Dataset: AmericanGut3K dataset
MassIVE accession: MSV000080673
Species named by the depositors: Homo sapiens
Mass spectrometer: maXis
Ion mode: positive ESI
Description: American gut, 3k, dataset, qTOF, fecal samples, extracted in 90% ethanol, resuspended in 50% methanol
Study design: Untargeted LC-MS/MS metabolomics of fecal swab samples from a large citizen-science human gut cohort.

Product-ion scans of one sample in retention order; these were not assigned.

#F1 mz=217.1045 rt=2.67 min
ions <- data.frame(mz = c(124.0882, 131.0058, 131.9787, 163.1093, 167.0584, 171.1056, 171.9843, 192.9659, 217.1047),
  rel = c(5, 7, 11, 9, 12, 8, 6, 7, 100))

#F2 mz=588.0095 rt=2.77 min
ions <- data.frame(mz = c(156.0124, 285.0217, 287.0196, 307.0030, 308.0073, 309.0044, 325.0072, 358.9886, 360.9888, 376.9987),
  rel = c(12, 17, 9, 100, 8, 5, 4, 6, 5, 5))

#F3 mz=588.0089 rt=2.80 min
ions <- data.frame(mz = c(156.0119, 285.0192, 286.0248, 287.0179, 307.0035, 308.0060, 309.0013, 325.0107, 358.9904, 376.9966),
  rel = c(11, 16, 3, 3, 100, 6, 3, 4, 6, 5))

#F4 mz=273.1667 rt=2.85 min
ions <- data.frame(mz = c(133.0264, 156.0136, 158.0081, 177.1675, 184.0145, 212.1980, 219.1388, 250.9381, 253.0088, 273.1667),
  rel = c(7, 9, 6, 9, 10, 5, 6, 6, 6, 100))

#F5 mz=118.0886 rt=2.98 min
ions <- data.frame(mz = c(101.0612, 103.0191, 104.0317, 118.0865),
  rel = c(5, 6, 4, 100))

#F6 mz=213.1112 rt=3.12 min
ions <- data.frame(mz = c(81.0740, 85.0290, 124.9902, 142.9995, 144.0014, 149.0950, 162.0100, 188.9759, 206.9513, 213.1097),
  rel = c(7, 9, 6, 8, 11, 7, 7, 10, 9, 100))

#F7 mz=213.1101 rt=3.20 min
ions <- data.frame(mz = c(99.0819, 128.9609, 143.9999, 149.9420, 171.0689, 194.1326, 195.1265, 213.1098),
  rel = c(5, 5, 4, 5, 5, 11, 15, 100))

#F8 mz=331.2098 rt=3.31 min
ions <- data.frame(mz = c(141.9589, 149.0606, 170.9112, 237.9055, 265.9158, 310.9985, 327.0092, 329.1560, 329.1967, 331.2097),
  rel = c(2, 3, 2, 2, 2, 2, 3, 6, 17, 100))

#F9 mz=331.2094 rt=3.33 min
ions <- data.frame(mz = c(140.0664, 166.0533, 220.0195, 228.2010, 283.0869, 300.9183, 320.1451, 329.1429, 329.1925, 331.2061),
  rel = c(3, 2, 2, 3, 2, 3, 2, 3, 12, 100))

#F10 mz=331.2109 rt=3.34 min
ions <- data.frame(mz = c(99.0423, 141.0860, 161.9378, 180.1168, 205.0285, 249.0699, 268.0598, 273.1368, 329.1968, 331.2084),
  rel = c(4, 3, 4, 4, 4, 3, 4, 4, 19, 100))

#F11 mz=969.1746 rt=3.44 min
ions <- data.frame(mz = c(311.0773, 349.0280, 355.0464, 367.0370, 385.0489, 386.0533, 513.0756, 659.1008, 660.1026, 661.0981),
  rel = c(17, 14, 27, 15, 54, 10, 8, 100, 35, 11))

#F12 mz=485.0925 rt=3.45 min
ions <- data.frame(mz = c(155.0701, 156.0112, 156.0770, 173.0819, 311.0809, 312.0835, 313.0804, 367.0373, 370.0201, 385.0493),
  rel = c(7, 11, 19, 9, 100, 16, 10, 10, 11, 71))

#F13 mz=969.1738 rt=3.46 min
ions <- data.frame(mz = c(311.0852, 333.0580, 355.0458, 356.0399, 367.0332, 385.0490, 389.0392, 659.1036, 660.1075, 661.0975),
  rel = c(15, 13, 46, 8, 20, 29, 6, 100, 27, 15))

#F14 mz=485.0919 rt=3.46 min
ions <- data.frame(mz = c(156.0107, 156.0762, 245.0995, 311.0807, 312.0790, 330.0577, 367.0397, 370.0310, 385.0474, 388.0423),
  rel = c(14, 23, 8, 100, 18, 10, 18, 11, 68, 10))

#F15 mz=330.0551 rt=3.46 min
ions <- data.frame(mz = c(92.0508, 156.0116, 156.0775, 194.0269, 212.0407, 218.0220, 245.1043, 247.1168, 311.0804, 330.0536),
  rel = c(22, 25, 42, 25, 16, 18, 15, 21, 25, 100))

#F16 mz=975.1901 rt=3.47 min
ions <- data.frame(mz = c(333.0636, 334.0724, 355.0434, 356.0478, 357.0359, 387.0624, 659.0925, 661.1024, 665.1208, 666.1299),
  rel = c(6, 3, 100, 15, 7, 2, 3, 2, 12, 5))

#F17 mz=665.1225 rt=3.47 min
ions <- data.frame(mz = c(124.0173, 307.0035, 355.0438, 356.0531, 357.0505, 385.0451, 386.0557, 496.2243, 501.3355, 645.1096),
  rel = c(13, 12, 100, 15, 17, 28, 13, 12, 17, 15))

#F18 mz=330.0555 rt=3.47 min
ions <- data.frame(mz = c(108.0483, 149.0592, 156.0108, 156.0744, 195.9744, 212.0364, 231.9964, 259.9309, 311.0762, 330.0554),
  rel = c(78, 28, 67, 64, 46, 41, 40, 32, 32, 100))

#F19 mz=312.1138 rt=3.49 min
ions <- data.frame(mz = c(92.0500, 108.0443, 154.0623, 156.0119, 156.0771, 157.0136, 157.0796, 173.0581, 218.0230, 245.1041),
  rel = c(16, 19, 8, 59, 100, 6, 7, 6, 12, 17))

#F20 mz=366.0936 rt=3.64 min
ions <- data.frame(mz = c(175.0979, 197.1148, 222.9239, 259.1296, 317.1003, 337.2014, 337.3863, 344.9823, 353.8807, 366.0958),
  rel = c(12, 9, 10, 10, 9, 11, 12, 8, 10, 100))

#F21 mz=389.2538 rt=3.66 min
ions <- data.frame(mz = c(185.9762, 202.0935, 258.8097, 273.2580, 284.8540, 313.0083, 328.0753, 355.0151, 387.2255, 389.2482),
  rel = c(7, 5, 7, 9, 6, 7, 8, 7, 12, 100))

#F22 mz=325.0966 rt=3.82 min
ions <- data.frame(mz = c(133.0977, 142.0576, 156.0104, 193.0310, 232.0389, 251.1147, 262.1363, 297.0684, 301.9120, 325.0983),
  rel = c(6, 10, 44, 6, 8, 7, 7, 14, 6, 100))

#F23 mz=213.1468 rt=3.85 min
ions <- data.frame(mz = c(143.9971, 159.0960, 162.0137, 172.9688, 192.9467, 195.1424, 196.0811, 197.9738, 202.0967, 213.1460),
  rel = c(11, 7, 13, 5, 5, 7, 5, 6, 9, 100))

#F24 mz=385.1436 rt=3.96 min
ions <- data.frame(mz = c(95.0619, 186.0995, 198.1027, 200.1205, 204.0485, 214.0957, 262.0608, 383.1793, 383.2800, 385.1472),
  rel = c(8, 8, 48, 21, 14, 25, 8, 14, 8, 100))

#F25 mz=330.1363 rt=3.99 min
ions <- data.frame(mz = c(158.9705, 185.0863, 194.1055, 223.1136, 241.0757, 280.0533, 284.0914, 285.0912, 286.1557, 302.1068),
  rel = c(7, 15, 8, 9, 11, 8, 100, 23, 10, 12))

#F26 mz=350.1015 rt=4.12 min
ions <- data.frame(mz = c(80.9472, 131.0862, 224.9621, 291.0228, 296.9391, 307.8554, 313.2410, 333.2637, 334.0885, 350.0969),
  rel = c(7, 8, 6, 9, 9, 10, 7, 7, 15, 100))

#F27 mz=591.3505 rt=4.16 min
ions <- data.frame(mz = c(117.0708, 120.9634, 191.0887, 205.0975, 207.1168, 233.1323, 277.0864, 278.1913, 279.1934, 280.2033),
  rel = c(4, 2, 7, 4, 2, 15, 3, 100, 23, 3))

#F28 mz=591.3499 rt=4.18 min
ions <- data.frame(mz = c(117.0704, 191.0856, 193.1021, 205.1005, 218.1078, 233.1324, 234.1344, 278.1906, 279.1948, 552.0091),
  rel = c(7, 3, 2, 3, 6, 18, 2, 100, 45, 2))

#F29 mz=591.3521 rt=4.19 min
ions <- data.frame(mz = c(117.0694, 178.0746, 191.0847, 204.0925, 218.1105, 233.1336, 278.1907, 279.1913),
  rel = c(4, 4, 3, 4, 4, 16, 100, 14))

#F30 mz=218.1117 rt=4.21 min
ions <- data.frame(mz = c(154.9427, 178.9483, 187.0782, 202.0818, 203.0894, 204.0868, 214.9285, 216.0942, 218.1083),
  rel = c(13, 10, 21, 10, 25, 24, 15, 14, 100))
